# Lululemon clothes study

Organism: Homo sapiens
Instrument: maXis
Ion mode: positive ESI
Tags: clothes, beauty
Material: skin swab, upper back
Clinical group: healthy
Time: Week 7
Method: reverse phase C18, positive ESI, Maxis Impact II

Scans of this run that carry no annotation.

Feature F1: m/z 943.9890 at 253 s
943.9885 | 100.0; 931.6404 | 30.3; 907.1312 | 45.9; 783.7108 | 33.0; 747.5597 | 29.3;
495.1065 | 25.7; 411.0785 | 25.7; 338.1102 | 30.3; 333.1230 | 25.7; 321.1115 | 29.3;
300.0672 | 26.6; 262.1550 | 28.4; 191.0689 | 27.5; 161.0242 | 26.6

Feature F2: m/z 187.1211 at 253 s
187.1195 | 100.0; 170.9580 | 11.0; 121.0633 | 18.3; 96.9777 | 17.1

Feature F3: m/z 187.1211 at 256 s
187.1206 | 100.0; 169.1227 | 19.9; 163.1211 | 22.7; 152.9532 | 17.0; 151.1091 | 22.7;
107.0849 | 14.9

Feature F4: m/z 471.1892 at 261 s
471.1919 | 100.0; 469.2383 | 18.8; 450.5307 | 15.3; 437.9223 | 14.8; 319.1046 | 23.1;
301.0994 | 34.9; 301.0689 | 22.7; 298.9717 | 20.5; 263.0777 | 41.0; 233.0716 | 26.2;
229.0757 | 15.7; 227.0668 | 26.2; 167.0667 | 16.6; 123.1184 | 15.7

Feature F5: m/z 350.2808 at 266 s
350.2814 | 100.0; 333.1742 | 25.1; 318.1566 | 16.0; 317.1344 | 19.8; 311.1482 | 20.3;
305.0764 | 16.0; 289.2654 | 17.1; 277.2661 | 17.1; 217.0603 | 16.6; 204.1406 | 15.5;
202.0348 | 18.7; 181.0196 | 16.6; 162.0747 | 15.5; 139.1190 | 16.6

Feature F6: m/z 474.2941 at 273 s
474.2927 | 100.0; 465.7389 | 18.3; 442.9249 | 20.4; 428.2916 | 15.6; 421.6729 | 16.1;
375.2654 | 13.9; 354.8687 | 17.8; 344.2944 | 14.3; 298.2043 | 14.8; 273.1706 | 17.0;
248.9701 | 13.9; 174.0600 | 15.6; 156.0746 | 15.2; 111.0445 | 13.5

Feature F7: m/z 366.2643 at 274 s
366.2645 | 100.0; 350.2625 | 19.9; 348.2526 | 27.8; 333.3526 | 19.2; 323.1780 | 19.2;
289.7943 | 24.5; 286.2187 | 19.9; 253.0433 | 21.2; 246.1595 | 19.9; 198.0103 | 21.9;
159.0791 | 19.9; 158.0663 | 19.9; 120.8530 | 19.2; 95.0858 | 20.5

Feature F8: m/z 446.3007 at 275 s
446.3045 | 100.0; 443.7131 | 15.3; 435.2258 | 14.5; 401.3015 | 14.9; 400.2976 | 23.1;
394.6873 | 14.9; 307.2755 | 15.7; 249.0800 | 13.6; 241.1516 | 13.2; 240.2308 | 23.6;
229.1390 | 15.7; 227.1265 | 14.5; 203.1234 | 16.1; 95.0497 | 14.5

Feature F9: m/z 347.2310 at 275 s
336.8083 | 13.0; 324.2241 | 11.7; 318.9103 | 17.3; 287.2009 | 34.6; 263.1850 | 10.8;
263.0881 | 12.1; 257.1910 | 11.7; 233.0624 | 13.0; 226.2242 | 11.3; 192.1056 | 14.7;
173.1206 | 13.0; 114.0616 | 26.0; 113.0609 | 100.0; 97.0679 | 14.3

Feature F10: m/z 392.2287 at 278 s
392.2296 | 39.6; 359.2222 | 25.2; 351.0075 | 28.8; 340.2782 | 24.3; 331.1273 | 28.8;
314.1908 | 30.6; 243.1069 | 25.2; 239.1671 | 30.6; 201.1809 | 27.0; 181.1189 | 29.7;
174.1203 | 23.4; 114.0630 | 31.5; 113.0596 | 100.0; 99.0775 | 31.5

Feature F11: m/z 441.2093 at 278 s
441.2111 | 100.0; 439.5155 | 15.6; 439.2550 | 13.0; 439.2341 | 12.5; 420.6877 | 17.3;
415.2260 | 14.3; 397.4417 | 16.5; 391.9384 | 13.4; 386.1486 | 14.7; 374.1819 | 13.4;
371.2369 | 17.3; 355.1649 | 13.4; 241.0247 | 13.0; 159.0769 | 12.1

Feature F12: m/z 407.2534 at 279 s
407.2547 | 100.0; 405.2570 | 16.7; 405.2280 | 17.3; 399.9788 | 11.0; 398.1806 | 12.9;
391.3552 | 11.0; 387.2296 | 10.7; 351.1942 | 10.1; 245.0670 | 10.1; 233.1932 | 17.3;
139.0483 | 20.1; 139.0134 | 10.1; 133.1020 | 10.4; 113.0640 | 9.7

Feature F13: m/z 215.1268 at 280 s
211.0583 | 10.5; 195.0424 | 19.1; 188.9745 | 10.5; 180.1846 | 21.0; 172.9607 | 18.5;
171.0853 | 11.1; 151.0624 | 13.6; 149.9386 | 10.5; 143.0741 | 19.1; 122.0665 | 14.8;
106.0547 | 10.5; 105.0550 | 100.0; 98.9744 | 17.3

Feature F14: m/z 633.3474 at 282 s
633.3472 | 100.0; 631.3268 | 15.8; 614.0808 | 13.9; 567.0830 | 9.9; 539.6426 | 9.9;
531.2971 | 13.6; 471.2917 | 17.0; 413.2059 | 9.6; 411.1682 | 10.5; 375.2230 | 9.6;
365.1271 | 10.5; 282.0963 | 10.5; 224.0847 | 10.8; 86.0973 | 9.9

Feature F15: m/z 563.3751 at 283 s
563.3790 | 100.0; 561.3401 | 23.6; 511.1614 | 13.6; 479.7766 | 14.3; 447.2273 | 11.8;
408.8094 | 11.4; 378.8463 | 14.3; 377.1427 | 11.8; 251.0800 | 18.2; 240.2326 | 16.8;
220.0961 | 11.4; 179.0799 | 11.4; 176.1102 | 13.9; 91.0562 | 13.2

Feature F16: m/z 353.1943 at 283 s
353.1947 | 100.0; 335.2350 | 9.3; 334.2398 | 19.2; 322.0550 | 11.8; 319.1133 | 8.7;
318.1606 | 11.1; 309.1496 | 9.9; 245.0703 | 9.3; 239.0103 | 8.4; 218.0887 | 7.7;
205.1437 | 9.0; 196.0971 | 11.5; 182.0798 | 9.0; 167.1116 | 10.8

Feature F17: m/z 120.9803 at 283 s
102.9706 | 18.0; 84.9591 | 100.0

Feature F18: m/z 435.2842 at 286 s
435.2832 | 100.0; 433.2750 | 24.8; 419.3080 | 28.3; 418.4235 | 23.9; 417.0234 | 33.6;
375.2148 | 23.0; 363.1201 | 23.9; 359.6675 | 29.2; 229.1116 | 31.9; 153.1254 | 30.1;
139.0518 | 26.5; 131.0831 | 28.3; 123.0785 | 23.9; 121.0390 | 27.4

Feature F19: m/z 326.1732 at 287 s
326.1760 | 100.0; 322.1441 | 18.5; 311.1133 | 21.7; 261.0796 | 19.1; 247.1477 | 17.8;
245.1855 | 15.9; 230.1499 | 19.1; 228.1346 | 54.2; 228.0610 | 16.6; 227.1777 | 16.6;
215.0933 | 15.9; 166.0899 | 27.4; 152.1021 | 21.0; 111.0130 | 17.8

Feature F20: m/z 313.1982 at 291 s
309.9135 | 49.2; 298.2769 | 63.9; 298.2218 | 44.3; 280.2624 | 100.0; 255.1736 | 42.6;
238.1153 | 44.3; 231.0847 | 57.4; 192.1721 | 44.3; 191.1795 | 44.3; 185.0559 | 59.0;
183.9577 | 54.1; 161.1358 | 42.6; 149.0628 | 50.8; 132.0061 | 49.2

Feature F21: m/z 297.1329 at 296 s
295.1946 | 30.8; 279.2349 | 23.3; 273.1507 | 24.1; 263.2076 | 20.3; 248.8066 | 24.8;
207.0819 | 27.1; 171.0125 | 27.1; 167.1258 | 24.1; 133.0640 | 100.0; 127.1010 | 22.6;
117.0456 | 24.1; 111.0447 | 21.8; 109.0973 | 23.3; 105.0441 | 19.5

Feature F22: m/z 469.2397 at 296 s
469.2393 | 100.0; 467.2723 | 18.4; 467.2398 | 20.9; 454.2707 | 20.3; 453.1678 | 17.8;
413.1449 | 20.9; 343.1312 | 19.6; 333.2252 | 19.6; 314.0673 | 21.5; 295.1527 | 22.1;
254.1087 | 18.4; 239.1271 | 24.5; 195.1427 | 21.5; 111.0697 | 22.7

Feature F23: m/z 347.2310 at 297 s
347.2322 | 100.0; 345.2197 | 16.0; 337.1225 | 11.1; 329.0865 | 13.9; 313.1749 | 13.5;
301.1723 | 17.6; 287.2012 | 18.4; 271.1039 | 17.2; 255.0809 | 14.8; 240.2338 | 11.1;
229.0635 | 13.1; 173.1284 | 11.1; 151.0355 | 13.5; 85.0269 | 13.1

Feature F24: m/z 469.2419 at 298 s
469.2426 | 100.0; 455.8508 | 13.2; 451.1731 | 12.9; 446.8519 | 12.1; 424.3758 | 13.2;
422.8675 | 11.8; 349.1741 | 11.4; 339.1769 | 11.4; 336.1616 | 13.2; 334.8921 | 13.6;
305.0903 | 12.1; 297.1183 | 11.4; 257.1302 | 12.1; 193.0838 | 14.7

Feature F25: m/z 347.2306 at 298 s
347.2285 | 100.0; 345.2798 | 13.3; 326.1342 | 18.1; 305.2571 | 12.6; 290.1872 | 13.3;
289.0756 | 13.3; 287.2027 | 14.5; 286.8857 | 19.9; 270.1406 | 22.3; 261.0663 | 19.9;
228.1810 | 16.9; 226.9613 | 12.6; 223.2028 | 16.3; 107.0867 | 14.5

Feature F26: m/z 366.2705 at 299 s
366.2712 | 100.0; 349.2538 | 17.5; 348.2550 | 27.4; 326.0519 | 8.5; 217.9386 | 11.8;
212.1419 | 9.3; 187.0958 | 10.4; 175.1019 | 9.0; 172.1237 | 9.3; 157.0738 | 8.8;
156.0791 | 21.1; 149.1244 | 10.1; 145.1037 | 9.3; 110.0737 | 18.9

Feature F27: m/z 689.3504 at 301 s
689.3538 | 100.0; 673.5337 | 33.1; 635.3007 | 43.2; 629.3647 | 31.3; 608.3304 | 41.5;
552.2571 | 32.2; 505.8085 | 30.5; 482.4105 | 32.2; 437.2689 | 30.5; 400.1942 | 38.1;
391.1664 | 38.1; 358.1476 | 30.5; 293.1753 | 36.5; 219.0205 | 37.3

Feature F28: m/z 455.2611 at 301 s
455.2626 | 100.0; 453.1914 | 22.6; 426.0231 | 14.4; 417.2234 | 13.9; 346.2706 | 13.5;
298.2766 | 14.9; 296.1480 | 16.3; 294.1705 | 13.9; 281.1239 | 14.9; 278.0372 | 13.5;
239.1263 | 33.2; 212.0753 | 14.4; 206.0517 | 21.2; 199.0963 | 17.3

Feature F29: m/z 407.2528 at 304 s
407.2527 | 100.0; 405.2545 | 4.7; 390.2458 | 6.7; 389.3403 | 4.1; 389.2414 | 25.3;
378.1676 | 4.6; 353.2307 | 4.6; 223.2029 | 4.0; 183.1236 | 4.4; 177.1288 | 3.8;
139.0518 | 10.1; 121.0404 | 14.0; 115.0365 | 4.7; 95.0904 | 4.1

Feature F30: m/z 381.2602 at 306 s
381.2611 | 100.0; 379.2957 | 19.7; 379.1754 | 13.1; 365.2105 | 10.0; 361.1631 | 13.5;
351.6868 | 11.1; 343.1514 | 9.3; 333.0688 | 10.0; 320.1989 | 10.4; 309.1667 | 9.3;
233.1597 | 10.7; 196.1342 | 11.4; 165.0956 | 11.8; 123.1206 | 9.7
